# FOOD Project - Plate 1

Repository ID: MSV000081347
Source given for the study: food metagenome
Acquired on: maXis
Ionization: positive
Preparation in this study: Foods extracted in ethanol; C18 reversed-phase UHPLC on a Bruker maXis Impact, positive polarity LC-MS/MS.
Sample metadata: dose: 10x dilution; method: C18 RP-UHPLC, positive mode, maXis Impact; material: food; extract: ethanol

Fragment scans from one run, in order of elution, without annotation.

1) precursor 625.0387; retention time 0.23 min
393.969:22 475.993:25 477.989:43 540.006:108 558.016:40 622.029:999 623.032:186

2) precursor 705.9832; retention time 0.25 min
90.976:70 158.964:209 226.952:999 227.955:45 242.926:69 294.940:56 362.926:155 365.108:39 403.016:21 430.911:59

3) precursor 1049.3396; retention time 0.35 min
362.098:184 365.106:999 366.109:146 367.111:28 533.156:60 533.657:27

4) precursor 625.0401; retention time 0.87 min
475.994:21 477.990:39 540.006:101 558.017:35 622.030:999 623.032:182

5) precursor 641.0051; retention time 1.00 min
602.026:999 603.032:175

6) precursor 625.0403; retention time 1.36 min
475.994:22 477.989:39 540.006:104 558.016:36 622.029:999 623.032:180

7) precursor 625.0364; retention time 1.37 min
475.993:22 477.989:41 540.006:103 558.016:35 622.029:999 623.032:180

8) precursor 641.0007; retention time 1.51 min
602.020:999 603.027:314

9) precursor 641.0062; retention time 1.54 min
582.006:378 602.025:999

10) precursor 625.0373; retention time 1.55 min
393.970:22 475.993:24 477.989:42 540.006:107 558.017:38 622.029:999 623.032:178

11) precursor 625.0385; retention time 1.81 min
475.993:22 477.989:40 540.006:102 558.017:37 622.029:999 623.032:174

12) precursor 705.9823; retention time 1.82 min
84.957:50 602.024:466 603.036:54 644.015:679 645.013:112 685.991:109 705.982:999

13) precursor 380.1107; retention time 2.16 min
135.070:49 138.066:135 181.072:999 182.076:102 203.054:564 219.019:40 221.064:174 237.027:75 255.041:256 273.051:786 274.053:75 374.090:46

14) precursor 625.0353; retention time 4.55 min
393.970:21 455.987:20 475.994:23 477.990:40 540.006:101 558.017:37 622.029:999 623.032:172

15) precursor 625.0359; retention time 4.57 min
475.994:22 477.990:36 540.007:101 558.016:34 622.029:999 623.032:177

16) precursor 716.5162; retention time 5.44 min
263.240:67 306.279:999 307.284:263 313.272:87 577.520:403 578.521:165 599.499:143 621.479:53

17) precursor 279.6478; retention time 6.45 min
86.096:176 98.985:74 104.106:254 112.990:69 118.922:86 124.999:420 131.001:93 136.930:189 139.031:121 149.016:88 154.942:78 172.951:150 180.957:74 181.025:146 184.073:999 190.962:107 198.968:174 216.978:126 217.987:59 222.076:54 240.101:239 258.042:68

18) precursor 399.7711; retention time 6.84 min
86.094:122 115.965:58 125.000:107 163.017:274 184.076:102 313.207:100 321.210:158 322.214:62 331.217:263 332.219:52 339.221:999 340.223:188 357.232:343 358.234:120 379.313:330 380.314:110

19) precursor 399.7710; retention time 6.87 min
86.096:131 97.028:68 109.100:43 124.999:108 163.015:250 166.061:45 184.075:121 239.237:43 295.190:80 313.203:120 321.209:130 331.216:226 332.216:57 339.221:999 340.223:159 357.231:346 358.239:44 379.313:222 380.323:74

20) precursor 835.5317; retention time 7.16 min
95.086:25 146.981:20 184.074:165 239.238:79 263.233:60 313.271:53 478.331:90 504.345:97 552.249:20 575.504:999 576.507:417 577.508:105 578.266:37 580.261:21 653.556:20 782.556:39 798.536:29 832.586:21

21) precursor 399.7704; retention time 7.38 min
86.097:127 115.962:27 125.000:137 163.017:129 180.960:30 181.027:27 184.074:55 198.967:49 216.978:38 295.195:39 313.205:120 314.208:32 321.209:141 322.213:37 331.217:308 332.218:65 337.215:32 339.222:999 340.224:177 349.228:41 357.232:403 358.237:102

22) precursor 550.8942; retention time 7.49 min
86.097:31 104.107:237 124.997:39 184.074:999 185.076:54 258.111:69 321.214:23 339.221:73 357.229:23 367.316:25 478.330:74 479.333:30 504.346:21 532.377:55

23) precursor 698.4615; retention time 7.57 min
109.102:59 123.116:38 155.009:45 184.074:999 185.075:90 263.237:81 337.275:79 339.288:81 523.467:41 537.350:40 550.350:52 597.487:37 599.498:317 600.512:108 601.514:79 603.533:44 664.449:91 665.455:61

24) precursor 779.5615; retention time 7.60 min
86.096:152 146.981:999 164.993:87 184.074:505 392.291:29 467.251:35 478.329:147 504.347:134 505.353:38 575.502:34 577.520:441 578.524:185 599.500:628 600.506:170 601.511:58 637.554:32 721.481:42 723.390:28 723.495:835 724.494:273 725.498:74 779.562:62

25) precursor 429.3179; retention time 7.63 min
185.010:34 339.218:46 429.320:999

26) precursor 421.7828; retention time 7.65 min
86.095:115 124.998:82 163.015:174 184.073:69 313.206:51 321.210:136 331.217:177 339.178:56 339.222:999 340.230:123 341.224:52 349.230:47 357.231:316 358.236:60 419.258:103

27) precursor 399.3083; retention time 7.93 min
86.097:104 116.973:41 124.999:90 163.017:124 175.016:190 181.027:31 184.072:66 198.969:37 216.978:30 231.078:110 311.294:61 313.206:106 321.210:76 331.215:177 339.220:622 340.224:120 349.225:30 357.231:292 358.236:68 399.310:999

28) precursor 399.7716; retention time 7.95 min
86.097:181 124.998:170 163.014:173 175.015:174 184.075:113 231.078:99 311.292:99 313.210:95 321.215:118 331.216:197 332.221:70 339.221:999 340.226:370 343.215:58 357.233:489 358.238:95 379.311:71

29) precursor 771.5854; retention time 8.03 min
146.981:108 184.073:999 185.076:63 195.002:52 306.282:30 337.273:24 341.308:61 342.306:26 504.342:34 577.526:54 578.530:28 599.505:65 600.512:48 627.534:47 628.539:25 629.551:123 630.556:36 723.497:79 724.499:30 760.589:123 761.591:36 769.489:43

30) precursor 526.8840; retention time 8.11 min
86.097:84 125.000:52 184.073:103 313.208:101 321.210:124 322.215:43 331.212:132 339.221:996 340.221:239 343.216:71 357.233:412 358.231:58 359.238:56 419.256:96 478.329:999 479.332:287 480.339:44 504.348:131 505.359:56

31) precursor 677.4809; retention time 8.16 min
133.088:35 155.008:29 184.073:242 185.073:31 313.266:30 576.506:78 577.504:37 677.483:999

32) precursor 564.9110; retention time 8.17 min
86.095:66 181.027:73 313.207:77 321.211:154 331.213:279 332.219:63 339.221:796 340.227:126 357.232:336 358.234:51 368.354:125 408.781:48 419.252:61 478.257:43 478.329:999 479.335:318 504.347:256 505.350:65 563.367:43

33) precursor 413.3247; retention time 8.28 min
163.016:44 184.073:19 339.220:165 340.223:34 357.232:63 358.236:18 413.324:999

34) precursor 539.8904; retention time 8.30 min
163.014:47 252.269:51 270.281:96 282.279:525 283.283:115 284.295:166 300.251:46 300.290:699 301.294:110 321.207:153 331.215:193 339.222:892 340.225:142 357.228:373 358.234:112 419.257:133 478.329:999 479.331:336 480.329:81 497.288:57 504.350:135 505.350:47

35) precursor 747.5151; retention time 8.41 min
95.084:58 97.103:38 121.099:38 137.135:40 148.996:46 163.147:33 184.074:654 185.078:41 239.235:44 263.237:63 306.282:64 308.294:41 313.275:87 337.274:103 341.305:41 575.505:999 576.506:392 577.506:113 603.534:607 604.538:293 605.538:113 744.589:32

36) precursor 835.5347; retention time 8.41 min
109.100:33 146.982:94 175.150:27 184.073:713 185.075:51 239.237:58 263.235:40 313.274:47 504.340:38 575.503:999 576.506:353 577.515:77 627.545:37 649.516:131 650.522:52 653.552:39 723.498:28 773.508:93 774.510:60 782.568:60 832.580:134 833.595:77

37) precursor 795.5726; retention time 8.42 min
86.096:127 146.982:572 162.957:176 184.073:999 310.311:84 341.305:77 504.342:290 577.519:192 599.498:121 603.533:100 625.519:86 653.549:165 655.565:572 656.567:269 723.497:131 739.482:160 740.473:85 749.507:90 782.567:205 783.570:155 792.577:81 793.574:176

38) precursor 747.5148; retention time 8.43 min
95.084:76 97.102:39 109.104:40 123.117:50 148.997:47 184.073:661 185.077:62 239.235:66 263.237:87 306.282:64 308.292:49 309.298:38 313.274:88 337.275:103 575.432:53 575.504:999 576.506:528 577.512:133 603.534:674 604.538:377 605.547:99 744.460:38

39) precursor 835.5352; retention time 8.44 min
81.069:30 146.982:144 184.073:770 185.077:52 239.241:82 263.234:39 313.272:46 337.273:28 504.346:33 575.504:999 576.508:442 577.509:104 627.527:35 649.512:156 650.520:60 653.556:47 723.492:28 773.505:110 774.514:83 782.569:60 832.583:170 833.585:140

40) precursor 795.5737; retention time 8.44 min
146.982:371 162.954:135 184.073:999 221.071:58 478.348:63 504.341:130 577.516:142 599.504:85 603.534:127 625.517:120 626.522:70 653.554:107 654.556:68 655.571:470 656.568:157 723.495:87 739.462:174 749.510:198 750.519:65 782.569:208 783.571:113 793.568:104

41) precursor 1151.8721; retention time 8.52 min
146.982:119 184.030:23 184.074:999 185.075:71 186.079:23 577.513:43 578.517:23 599.505:89 600.504:30 723.493:124 724.494:50 756.563:21 760.585:413 761.589:200 762.597:51 781.549:23 782.476:36 782.569:606 783.571:342 784.574:73 785.576:27 808.588:37

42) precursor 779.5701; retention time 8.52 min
86.097:111 146.982:999 164.991:71 184.073:201 239.237:26 265.255:27 467.253:42 478.331:27 504.345:26 526.330:23 577.520:386 578.522:124 599.501:636 600.506:199 601.507:32 723.494:741 724.497:232 725.500:32

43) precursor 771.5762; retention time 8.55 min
146.981:78 184.074:999 185.076:72 195.003:244 341.306:30 504.341:36 575.502:31 576.507:34 577.520:83 578.516:21 597.490:23 599.498:64 600.512:29 627.530:37 629.548:120 630.553:43 723.490:62 724.493:32 760.586:65 761.592:21 769.496:86

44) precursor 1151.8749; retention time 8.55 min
86.097:30 146.982:56 184.073:999 185.076:69 186.078:21 577.518:34 578.519:21 599.501:71 723.494:139 724.502:72 760.504:26 760.587:441 761.587:172 762.590:50 782.567:564 783.572:250 784.515:20 784.576:75 785.581:21 808.583:27

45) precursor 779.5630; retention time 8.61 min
86.097:106 146.982:999 164.993:67 184.074:66 239.237:27 265.254:28 467.255:47 577.520:400 578.523:121 599.501:665 600.504:187 601.510:24 723.495:780 724.497:247 725.502:37

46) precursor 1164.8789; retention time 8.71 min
146.982:183 184.074:674 185.074:31 577.516:53 599.504:115 600.508:46 625.521:26 723.492:205 724.497:100 725.500:35 749.512:42 760.585:242 761.592:120 782.567:999 783.572:440 784.569:127 785.578:29 786.600:117 787.601:53 808.585:165 809.591:60 810.591:27

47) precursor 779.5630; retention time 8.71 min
86.096:99 146.982:999 164.992:72 184.074:97 239.236:27 265.253:22 467.252:53 577.519:413 578.523:121 599.501:676 600.504:204 601.508:23 723.494:773 724.497:233 725.498:36

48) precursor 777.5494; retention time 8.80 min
86.096:102 146.982:999 164.992:63 184.074:53 239.239:32 265.255:35 387.289:22 467.257:53 577.519:480 578.521:53 597.482:41 599.501:647 600.504:57 615.496:65 616.503:24 721.477:35 723.493:719 724.498:48

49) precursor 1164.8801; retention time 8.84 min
86.096:55 146.982:189 184.074:882 185.076:68 577.519:46 599.496:151 600.504:66 625.524:47 723.495:267 724.501:99 749.511:47 760.586:292 761.586:132 762.594:37 782.571:999 783.574:507 784.581:81 786.599:159 787.612:75 808.581:207 809.586:112 810.592:54

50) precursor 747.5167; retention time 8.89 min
81.070:41 83.087:34 95.084:26 109.103:25 135.118:61 184.073:999 185.072:66 186.078:32 239.236:43 263.236:92 308.290:35 313.272:41 337.274:90 575.503:722 576.408:28 576.508:245 577.507:54 603.437:26 603.535:495 604.540:199 605.543:67 745.621:29

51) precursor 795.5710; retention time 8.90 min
86.097:44 146.982:111 162.954:41 184.073:999 185.077:51 577.513:23 599.502:23 603.535:36 625.516:50 626.523:27 653.548:39 655.565:276 656.571:141 657.582:31 723.500:40 739.477:50 740.477:26 749.507:49 780.555:84 781.545:41 782.569:69 783.572:49

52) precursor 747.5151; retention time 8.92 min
95.086:57 109.103:56 148.998:52 149.133:27 184.073:999 185.080:45 239.235:51 263.240:56 264.247:30 267.267:27 306.280:37 313.276:97 337.274:104 575.504:879 576.507:269 577.512:62 603.461:32 603.533:389 604.540:281 605.547:67 621.485:28 747.504:34

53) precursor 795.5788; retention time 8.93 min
86.096:56 146.981:164 162.957:102 184.074:999 185.077:73 221.069:40 504.350:56 599.500:63 603.537:71 623.507:43 625.516:61 655.567:338 656.573:207 723.496:77 724.497:44 739.480:89 749.514:72 750.513:45 780.559:117 782.568:89 783.570:76 786.604:48

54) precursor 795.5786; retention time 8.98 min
86.098:53 146.981:142 162.957:39 184.074:999 185.078:57 577.520:33 599.494:36 603.538:56 623.500:35 625.519:67 626.524:33 655.567:271 656.570:83 657.573:34 723.491:49 724.495:31 739.462:33 749.509:69 750.514:55 782.567:98 783.566:44 786.595:52

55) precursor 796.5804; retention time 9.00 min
125.000:35 146.981:148 164.993:27 184.073:999 185.076:51 504.343:64 506.363:25 599.505:78 600.501:35 603.548:35 604.543:34 625.518:65 626.518:30 655.567:222 656.569:123 657.579:31 723.497:51 749.515:63 750.524:26 782.571:84 783.564:75 786.607:66

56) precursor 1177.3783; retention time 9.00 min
86.098:53 146.982:155 184.073:999 185.078:46 599.498:78 625.522:64 723.494:154 724.500:95 749.511:192 750.508:52 760.587:179 761.587:67 782.458:37 782.568:537 783.574:262 784.574:71 786.600:275 787.604:149 788.604:52 808.583:553 809.591:257 810.591:91

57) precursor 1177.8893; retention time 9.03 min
86.096:37 146.981:176 184.074:999 185.076:47 599.503:55 600.506:30 625.518:64 626.518:32 723.494:105 749.510:112 750.520:79 760.590:172 761.588:78 782.567:543 783.574:199 784.584:74 786.600:294 787.609:124 788.613:42 808.582:551 809.586:268 810.590:59

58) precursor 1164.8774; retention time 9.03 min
146.982:76 184.073:999 185.076:57 577.520:29 599.499:48 600.514:27 625.519:32 723.495:148 724.494:32 749.508:49 760.465:29 760.586:247 761.590:135 762.589:31 782.571:574 783.571:252 784.576:66 786.603:216 787.601:90 788.616:28 808.581:227 809.586:140

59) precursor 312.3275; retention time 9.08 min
88.076:160 312.327:999

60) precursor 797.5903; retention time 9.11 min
146.981:273 162.957:45 184.074:999 185.077:64 478.328:85 502.327:92 504.343:109 506.360:86 577.516:55 599.504:57 603.537:76 625.516:68 655.566:305 656.570:164 657.574:48 723.494:119 739.462:47 749.513:111 750.509:54 782.567:137 783.576:55 786.604:84

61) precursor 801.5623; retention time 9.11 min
86.097:78 146.982:147 184.074:999 185.079:58 478.332:154 502.329:218 503.345:79 504.344:285 505.348:103 506.356:108 507.362:93 522.257:51 577.522:73 603.534:137 604.535:57 625.515:90 626.517:75 657.569:61 749.508:104 750.517:65 798.553:50 799.554:48

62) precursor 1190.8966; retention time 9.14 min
86.095:55 146.983:104 184.074:999 185.077:75 603.534:51 625.515:153 626.524:56 723.493:77 724.490:49 749.510:226 750.517:105 751.517:28 782.569:294 783.575:109 784.580:35 786.599:409 787.605:215 788.611:51 808.583:983 809.588:526 810.590:146 811.592:33

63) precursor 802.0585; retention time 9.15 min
95.086:56 146.983:499 162.957:49 184.074:999 185.076:65 186.076:48 478.327:197 479.333:49 502.331:315 503.327:52 504.344:315 505.348:139 506.364:137 507.363:65 524.261:65 577.524:61 603.536:279 604.543:66 625.518:352 749.511:234 750.511:76 787.605:64
